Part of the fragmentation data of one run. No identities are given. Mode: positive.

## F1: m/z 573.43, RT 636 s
[65.8822, 13]
[65.8851, 8]
[65.9121, 6]
[81.0704, 8]
[262.9398, 8]
[562.0156, 8]
[573.4332, 999]

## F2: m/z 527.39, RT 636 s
[65.8942, 5]
[81.0705, 6]
[85.1017, 6]
[89.0601, 11]
[91.9259, 5]
[93.0696, 6]
[265.8723, 6]
[527.3919, 999]

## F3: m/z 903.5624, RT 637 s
[459.2168, 257]
[460.2245, 999]
[461.2296, 311]
[492.2515, 609]
[505.2202, 253]
[519.2382, 564]
[520.2432, 293]
[533.2544, 208]
[547.2702, 223]
[825.5286, 238]

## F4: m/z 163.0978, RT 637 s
[54.0345, 836]
[72.9376, 75]
[81.0452, 659]
[95.0607, 123]
[112.9669, 67]
[113.9638, 297]
[121.0635, 85]
[122.0714, 961]
[136.0868, 528]
[163.0976, 999]

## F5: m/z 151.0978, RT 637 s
[67.0297, 94]
[68.0500, 98]
[69.0453, 107]
[83.0608, 82]
[109.0764, 129]
[110.0715, 451]
[111.0793, 889]
[124.0870, 183]
[134.0711, 120]
[151.0976, 999]

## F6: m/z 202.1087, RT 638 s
[79.0297, 42]
[93.0451, 62]
[120.0557, 181]
[121.0638, 55]
[134.0712, 51]
[161.0820, 999]
[162.0891, 51]
[175.0980, 52]
[179.0928, 59]
[202.1086, 196]

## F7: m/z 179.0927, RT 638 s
[56.0138, 799]
[95.0607, 249]
[97.0399, 415]
[110.0714, 137]
[136.0870, 236]
[137.0821, 999]
[138.1024, 125]
[155.9745, 120]
[162.1021, 103]
[179.0928, 276]

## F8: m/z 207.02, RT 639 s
[95.0608, 37]
[115.9643, 999]
[116.9726, 42]
[124.0871, 33]
[133.9748, 191]
[137.0822, 155]
[148.0869, 40]
[165.1137, 34]
[179.0928, 33]

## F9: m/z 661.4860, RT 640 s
[65.8826, 12]
[65.8859, 6]
[93.0701, 10]
[109.1016, 10]
[253.0687, 7]
[536.5510, 7]
[661.4852, 999]

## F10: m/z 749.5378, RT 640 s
[58.0656, 7]
[81.0704, 10]
[87.0921, 12]
[524.1862, 8]
[691.1648, 8]
[749.5322, 999]

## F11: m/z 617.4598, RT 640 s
[91.1127, 6]
[95.0858, 13]
[133.1012, 10]
[159.9033, 6]
[458.4224, 7]
[523.9106, 7]
[617.4592, 999]

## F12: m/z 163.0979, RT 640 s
[54.0345, 883]
[81.0452, 635]
[95.0607, 136]
[113.9639, 249]
[121.0641, 76]
[121.0761, 64]
[122.0715, 965]
[123.0802, 75]
[136.0869, 496]
[163.0977, 999]

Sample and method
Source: Euphorbiaceae
MS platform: Q-Exactive Plus
Preparation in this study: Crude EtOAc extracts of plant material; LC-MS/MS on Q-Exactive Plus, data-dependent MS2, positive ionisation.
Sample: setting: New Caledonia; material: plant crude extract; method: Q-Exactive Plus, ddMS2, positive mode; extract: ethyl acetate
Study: New Caledonian Euphorbiaceae part2
